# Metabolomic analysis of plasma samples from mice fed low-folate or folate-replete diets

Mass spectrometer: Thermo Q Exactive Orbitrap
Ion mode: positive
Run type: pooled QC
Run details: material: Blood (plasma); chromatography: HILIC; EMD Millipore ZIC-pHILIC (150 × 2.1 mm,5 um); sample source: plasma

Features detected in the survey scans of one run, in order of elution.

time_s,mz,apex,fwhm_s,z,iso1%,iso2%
581,780.551,2.2e5,13,-,-,-
581,213.123,2.0e5,15,-,-,-
581,168.044,2.0e5,8,-,-,-
581,260.074,2.0e5,13,-,-,-
581,744.726,1.7e5,8,-,-,-
581,261.156,1.7e5,6,-,-,-
581,139.050,1.4e5,19,-,-,-
582,202.071,2.3e5,7,-,-,-
582,255.134,2.2e5,9,-,-,-
582,682.038,2.2e5,15,-,-,-
583,607.610,3.7e5,12,-,-,-
583,600.617,3.5e5,20,-,-,-
583,910.409,2.2e5,11,-,-,-
583,836.609,1.8e5,11,-,-,-
585,203.053,9.7e5,15,-,-,-
585,241.079,4.8e5,9,-,-,-
585,168.069,3.4e5,94,-,-,-
585,79.043,2.2e5,9,-,-,-
585,266.123,2.0e5,12,-,-,-
585,405.199,1.7e5,17,-,-,-
585,128.071,1.5e5,16,-,-,-
585,191.040,1.4e5,9,-,-,-
586,245.161,7.9e5,26,-,-,-
586,212.085,5.0e5,98,-,-,-
586,212.103,3.9e5,19,-,-,-
586,853.555,3.4e5,5,-,-,-
586,803.407,2.4e5,6,-,-,-
586,193.095,2.2e5,12,-,-,-
586,456.248,1.6e5,6,-,-,-
587,606.941,6.9e5,14,3,99,-
587,150.014,5.5e5,11,-,-,-
587,822.962,4.0e5,15,-,-,-
587,744.822,2.4e5,15,-,-,-
587,909.907,2.4e5,13,-,-,-
587,175.108,2.2e5,7,-,-,-
587,101.035,2.0e5,7,-,-,-
587,252.048,1.6e5,12,-,-,-
588,88.039,1.1e6,11,-,-,-
588,288.074,9.8e5,12,-,-,-
588,329.148,8.1e5,9,-,-,-
588,238.045,4.5e5,9,-,-,-
588,310.056,3.9e5,9,-,-,-
588,215.094,3.1e5,42,-,-,-
588,716.055,2.8e5,7,-,-,-
588,92.046,2.7e5,7,-,-,-
588,212.177,2.2e5,78,-,-,-
588,423.183,2.2e5,21,-,-,-
588,445.165,1.8e5,15,-,-,-
588,140.118,1.7e5,13,-,-,-
589,216.063,6.8e5,11,-,-,-
589,781.661,2.6e5,5,-,-,-
589,384.114,2.5e5,8,-,-,-
589,683.269,2.3e5,14,-,-,-
589,270.064,1.7e5,6,-,-,-
589,150.076,1.6e5,5,-,-,-
591,212.087,4.1e5,44,-,-,-
591,823.064,3.3e5,12,-,-,-
591,123.964,1.6e5,20,-,-,-
592,159.068,5.7e5,12,-,-,-
592,164.092,2.6e5,18,-,-,-
592,873.427,2.2e5,21,-,-,-
592,150.027,1.8e5,65,-,-,-
592,290.269,1.7e5,20,-,-,-
593,744.679,4.7e5,26,-,-,-
593,743.592,4.2e5,14,-,-,-
593,259.140,2.3e5,8,-,-,-
593,875.179,1.8e5,9,-,-,-
594,200.103,9.3e5,14,-,-,-
594,710.737,5.5e5,12,-,-,-
594,149.057,4.3e5,9,-,-,-
594,708.277,3.5e5,15,-,-,-
594,153.071,3.2e5,9,-,-,-
594,131.047,3.1e5,11,-,-,-
594,787.711,3.1e5,7,-,-,-
594,192.024,2.7e5,12,-,-,-
594,176.164,2.7e5,15,-,-,-
594,198.038,2.4e5,8,-,-,-
595,387.190,8.6e5,13,-,-,-
595,176.097,6.4e5,9,-,-,-
595,89.055,6.3e5,11,-,-,-
595,107.065,3.9e5,12,-,-,-
595,822.909,3.3e5,13,-,-,-
595,199.082,3.2e5,13,-,-,-
595,145.986,2.4e5,77,-,-,-
596,133.097,1.0e6,13,-,-,-
596,351.198,8.3e5,9,-,-,-
596,160.074,7.9e5,13,-,-,-
596,130.098,7.9e5,13,-,-,-
596,791.270,4.3e5,14,1,69,-
596,158.093,4.1e5,13,-,-,-
596,181.058,3.9e5,13,-,-,-
596,216.057,2.7e5,14,-,-,-
596,683.225,2.4e5,12,-,-,-
596,676.127,2.2e5,14,-,-,-
596,206.055,1.9e5,11,-,-,-
598,409.172,5.0e5,13,-,-,-
598,142.050,4.1e5,12,-,-,-
598,153.064,3.1e5,12,-,-,-
598,215.062,3.0e5,13,-,-,-
598,254.080,2.5e5,9,-,-,-
598,365.207,2.4e5,81,-,-,-
598,236.041,2.4e5,6,-,-,-
598,329.005,2.1e5,81,-,-,-
598,332.193,2.0e5,8,-,-,-
598,395.162,2.0e5,8,-,-,-
598,186.124,1.9e5,67,-,-,-
598,858.302,1.8e5,11,-,-,-
599,744.633,7.9e5,8,-,-,-
599,676.081,4.0e5,12,-,-,-
599,152.047,3.3e5,106,-,-,-
599,744.489,3.3e5,11,-,-,-
599,262.050,3.3e5,25,-,-,-
599,708.228,2.6e5,14,-,-,-
599,873.277,2.2e5,11,-,-,-
599,360.150,2.0e5,18,-,-,-
599,212.013,1.8e5,27,-,-,-
600,246.145,4.4e5,13,-,-,-
600,159.129,3.8e5,13,-,-,-
600,853.494,2.5e5,12,-,-,-
600,290.269,1.9e5,39,-,-,-
601,744.537,5.4e5,13,-,-,-
601,285.119,5.2e5,13,-,-,-
601,790.943,3.2e5,8,-,-,-
601,279.159,2.8e5,62,-,-,-
602,853.243,2.2e5,11,-,-,-
602,400.244,2.0e5,71,-,-,-
603,184.058,3.5e5,8,-,-,-
603,357.122,3.4e5,14,-,-,-
603,168.138,2.3e5,74,-,-,-
603,219.097,2.2e5,15,-,-,-
603,715.854,2.1e5,19,-,-,-
603,875.232,1.7e5,5,-,-,-
603,873.528,1.6e5,8,-,-,-
605,74.096,6.2e5,14,-,-,-
605,98.060,3.1e5,11,-,-,-
605,103.955,3.1e5,90,-,-,-
605,822.749,2.5e5,11,-,-,-
606,92.046,5.4e5,11,-,-,-
606,183.019,4.5e5,9,-,-,-
606,681.947,2.9e5,11,-,-,-
606,121.045,2.2e5,7,-,-,-
606,178.009,1.9e5,7,-,-,-
606,968.807,1.7e5,17,-,-,-
606,715.759,1.6e5,8,-,-,-
607,134.045,7.6e5,11,-,-,-
607,77.027,1.6e5,5,-,-,-
608,263.160,2.3e5,27,-,-,-
608,218.150,1.3e5,5,-,-,-
608,381.079,1.1e5,7,-,-,-
609,365.105,8.0e5,15,1,17,-
609,233.915,7.9e5,79,-,-,-
609,173.021,5.5e5,11,-,-,-
609,195.003,5.1e5,11,-,-,-
609,708.371,3.3e5,7,-,-,-
609,216.985,2.2e5,9,-,-,-
609,248.170,2.0e5,42,-,-,-
609,164.085,1.5e5,34,-,-,-
609,262.139,1.3e5,6,-,-,-
609,231.124,1.3e5,15,-,-,-
611,235.913,6.9e5,78,-,-,-
611,308.091,4.4e5,39,-,-,-
611,98.984,3.6e5,9,-,-,-
611,333.140,2.7e5,7,-,-,-
611,823.013,2.0e5,11,-,-,-
611,676.219,2.0e5,9,-,-,-
611,123.055,1.9e5,31,-,-,-
611,272.980,1.6e5,6,-,-,-
611,250.998,1.3e5,6,-,-,-
612,803.289,2.6e5,9,-,-,-
612,271.104,1.7e5,11,-,-,-
612,139.050,1.7e5,36,-,-,-
612,369.351,1.1e5,11,-,-,-
613,803.349,5.7e5,8,-,-,-
613,166.071,3.6e5,18,-,-,-
613,270.101,3.3e5,9,-,-,-
613,652.388,2.1e5,11,-,-,-
613,257.149,1.7e5,36,-,-,-
613,148.935,1.5e5,5,-,-,-
614,276.195,3.4e5,236,-,-,-
614,803.408,2.9e5,21,-,-,-
614,260.070,2.6e5,9,-,-,-
614,212.109,1.7e5,32,-,-,-
614,207.124,1.5e5,37,-,-,-
614,204.931,1.4e5,8,-,-,-
615,228.196,3.5e5,235,-,-,-
615,205.118,1.6e5,8,-,-,-
615,125.090,1.3e5,24,-,-,-
615,715.616,1.1e5,13,-,-,-
615,129.066,1.0e5,9,-,-,-
616,744.441,2.9e5,11,-,-,-
616,104.103,2.8e5,6,-,-,-
616,910.261,2.2e5,21,-,-,-
616,173.154,1.8e5,37,-,-,-
616,259.092,1.7e5,9,-,-,-
616,131.118,1.5e5,13,-,-,-
616,313.176,1.4e5,37,-,-,-
616,87.399,1.1e5,23,-,-,-
618,710.875,2.5e5,13,-,-,-
618,781.912,2.2e5,7,-,-,-
618,809.585,2.1e5,34,-,-,-
619,192.033,6.4e5,15,-,-,-
619,314.075,5.3e5,9,-,-,-
619,146.027,3.4e5,14,-,-,-
619,155.107,3.2e5,100,-,-,-
619,853.430,2.8e5,9,-,-,-
619,105.104,2.7e5,12,-,-,-
619,750.204,2.3e5,9,-,-,-
619,653.564,1.9e5,9,-,-,-
619,237.911,1.7e5,64,-,-,-
619,154.044,1.2e5,15,-,-,-
620,212.103,2.8e5,43,-,-,-
620,233.149,2.2e5,9,-,-,-
620,111.055,1.6e5,30,-,-,-
621,781.761,3.6e5,8,-,-,-
621,188.055,3.4e5,9,-,-,-
621,182.085,3.1e5,14,-,-,-
621,320.083,2.2e5,11,-,-,-
621,234.025,1.9e5,8,-,-,-
621,793.283,1.5e5,12,-,-,-
621,164.067,1.5e5,34,-,-,-
621,128.071,1.2e5,11,-,-,-
622,104.110,6.3e5,9,-,-,-
622,327.127,4.1e5,11,-,-,-
622,227.064,3.5e5,8,-,-,-
622,216.015,3.0e5,11,-,-,-
622,104.079,2.9e5,13,-,-,-
622,836.612,2.4e5,13,-,-,-
622,750.439,2.2e5,10,-,-,-
622,104.112,2.0e5,9,-,-,-
622,290.020,1.8e5,7,-,-,-
622,212.014,1.8e5,20,-,-,-
622,123.964,1.7e5,33,-,-,-
622,142.050,1.6e5,11,-,-,-
622,527.158,1.5e5,12,-,-,-
622,683.675,1.4e5,15,-,-,-
622,679.924,1.3e5,9,-,-,-
624,157.097,3.7e5,14,-,-,-
624,853.556,3.5e5,27,-,-,-
624,121.966,3.3e5,59,-,-,-
624,758.716,3.2e5,6,-,-,-
624,854.091,2.2e5,18,-,-,-
624,396.915,1.8e5,26,-,-,-
624,109.101,1.8e5,36,-,-,-
624,781.612,1.5e5,6,-,-,-
624,618.181,1.3e5,11,-,-,-
625,245.113,6.4e5,14,-,-,-
625,759.079,3.0e5,19,-,-,-
625,853.368,2.5e5,21,-,-,-
625,193.134,1.6e5,33,-,-,-
625,100.076,1.5e5,17,-,-,-
625,142.086,1.3e5,24,-,-,-
626,176.067,8.7e5,10,-,-,-
626,332.156,4.5e5,10,-,-,-
626,744.633,3.4e5,10,-,-,-
626,683.374,2.6e5,7,-,-,-
626,252.049,1.6e5,18,-,-,-
626,140.118,1.4e5,27,-,-,-
626,126.074,1.0e5,11,-,-,-
627,123.040,3.6e5,95,-,-,-
627,265.112,2.9e5,21,-,-,-
627,853.841,2.0e5,14,-,-,-
627,683.574,1.8e5,6,-,-,-
627,199.181,1.1e5,8,-,-,-
628,803.231,2.7e5,12,-,-,-
628,781.861,1.9e5,11,-,-,-
628,685.053,1.8e5,8,-,-,-
628,391.960,1.4e5,19,-,-,-
630,262.150,2.8e5,12,-,-,-
630,822.853,2.4e5,11,-,-,-
630,750.488,1.5e5,11,-,-,-
631,235.080,4.3e5,33,-,-,-
631,853.620,2.7e5,6,-,-,-
631,203.053,1.7e5,15,-,-,-
632,128.954,4.1e5,26,-,-,-
632,759.304,3.6e5,19,-,-,-
633,683.272,2.4e5,8,2,58,-
633,405.199,2.2e5,36,-,-,-
633,255.064,1.6e5,7,-,-,-
633,331.147,1.5e5,7,-,-,-
633,193.095,1.5e5,8,-,-,-
634,314.123,3.3e5,11,-,-,-
634,853.306,2.8e5,7,-,-,-
634,236.073,2.6e5,32,-,-,-
634,743.690,1.9e5,8,-,-,-
634,803.289,1.7e5,9,-,-,-
635,291.155,4.2e5,12,-,-,-
637,284.121,6.0e5,12,-,-,-
637,257.074,1.8e5,9,-,-,-
637,758.884,1.6e5,15,-,-,-
637,247.128,1.5e5,6,-,-,-
638,278.987,3.8e5,11,-,-,-
638,231.098,3.6e5,11,-,-,-
638,796.981,3.0e5,11,-,-,-
638,284.995,2.3e5,8,-,-,-
638,265.009,1.8e5,7,-,-,-
639,232.140,6.4e5,15,-,-,-
639,267.020,5.3e5,12,-,-,-
639,212.087,4.6e5,41,-,-,-
639,142.026,2.1e5,11,-,-,-
639,353.191,1.9e5,5,-,-,-
640,271.027,5.5e5,12,-,-,-
640,251.041,1.4e5,6,-,-,-
641,190.993,7.6e5,8,-,-,-
641,295.150,7.3e5,11,-,-,-
641,758.658,2.5e5,9,-,-,-
643,298.137,3.7e5,7,-,-,-
643,813.683,2.3e5,15,-,-,-
645,219.134,6.0e5,7,-,-,-
645,247.140,3.4e5,7,-,-,-
646,221.077,3.0e5,6,-,-,-
648,776.035,2.3e5,8,-,-,-
648,279.159,2.2e5,11,-,-,-
652,735.830,2.9e5,16,-,-,-
654,776.705,7.1e5,14,-,-,-
654,336.894,4.6e5,13,-,-,-
654,380.857,3.8e5,33,-,-,-
654,358.875,3.2e5,13,-,-,-
654,438.842,2.4e5,7,-,-,-
656,176.961,7.5e5,20,-,-,-
656,758.495,4.7e5,9,-,-,-
656,223.075,3.7e5,11,-,-,-
656,776.569,3.5e5,9,-,-,-
656,873.636,3.4e5,8,-,-,-
656,256.928,3.1e5,16,-,-,-
657,798.785,3.7e5,11,-,-,-
657,798.642,3.1e5,8,-,-,-
657,278.909,2.8e5,22,-,-,-
657,738.376,1.9e5,9,-,-,-
658,776.596,7.3e5,9,-,-,-
658,735.642,4.8e5,15,-,-,-
658,798.727,4.0e5,8,-,-,-
658,703.573,3.0e5,51,-,-,-
658,813.617,2.2e5,28,-,-,-
659,735.671,3.4e5,7,-,-,-
661,165.113,2.0e5,6,-,-,-
663,798.754,5.8e5,11,-,-,-
663,798.871,5.8e5,8,-,-,-
663,716.961,3.4e5,8,-,-,-
663,754.863,2.6e5,9,-,-,-
664,796.949,5.0e5,5,-,-,-
664,822.277,4.4e5,11,-,-,-
665,310.113,2.2e5,6,-,-,-
666,847.162,3.9e5,9,-,-,-
666,798.526,2.9e5,6,-,-,-
666,762.589,2.8e5,99,-,-,-
666,733.481,2.6e5,13,-,-,-
667,798.955,3.7e5,6,-,-,-
667,755.714,3.4e5,9,-,-,-
667,873.677,2.9e5,9,-,-,-
667,821.680,2.4e5,12,-,-,-
667,218.150,2.2e5,6,-,-,-
667,733.999,2.1e5,11,-,-,-
668,755.578,5.6e5,9,-,-,-
670,347.179,4.9e5,11,-,-,-
670,822.161,4.6e5,8,-,-,-
670,776.651,4.2e5,18,-,-,-
671,821.535,3.2e5,12,-,-,-
671,212.105,2.4e5,12,-,-,-
672,798.699,5.8e5,12,-,-,-
672,901.657,4.0e5,11,-,-,-
672,715.426,3.0e5,11,-,-,-
673,295.149,7.9e5,13,-,-,-
673,755.741,6.4e5,25,-,-,-
673,291.155,4.7e5,12,-,-,-
673,735.878,4.5e5,21,-,-,-
673,735.754,3.8e5,14,-,-,-
674,873.547,6.6e5,12,-,-,-
675,735.723,6.3e5,15,-,-,-
675,796.750,5.7e5,13,-,-,-
675,716.883,4.5e5,14,-,-,-
677,142.948,4.7e5,76,-,-,-
677,776.287,2.3e5,8,-,-,-
678,755.659,3.7e5,19,-,-,-
678,798.209,3.4e5,11,-,-,-
678,733.442,2.7e5,7,-,-,-
679,205.118,7.9e5,8,-,-,-
679,755.553,6.6e5,12,-,-,-
679,798.756,5.3e5,8,-,-,-
679,822.305,5.0e5,11,-,-,-
679,822.187,3.8e5,19,-,-,-
679,776.454,2.8e5,9,-,-,-
679,754.854,2.7e5,7,-,-,-
679,234.145,2.5e5,24,-,-,-
680,175.144,9.9e5,19,-,-,-
680,291.130,7.3e5,9,-,-,-
680,753.986,4.1e5,15,-,-,-
680,808.581,2.8e5,61,-,-,-
680,300.891,2.1e5,9,-,-,-
680,103.955,1.7e5,12,-,-,-
681,734.613,2.4e5,9,-,-,-
681,617.178,2.2e5,86,-,-,-
683,735.801,5.5e5,19,-,-,-
683,755.713,4.9e5,17,-,-,-
683,755.605,4.9e5,18,-,-,-
683,716.910,3.8e5,11,-,-,-
683,847.102,2.7e5,8,-,-,-
685,776.678,5.6e5,15,-,-,-
685,291.118,3.5e5,7,-,-,-
685,405.161,2.9e5,8,-,-,-
685,168.069,1.9e5,24,-,-,-
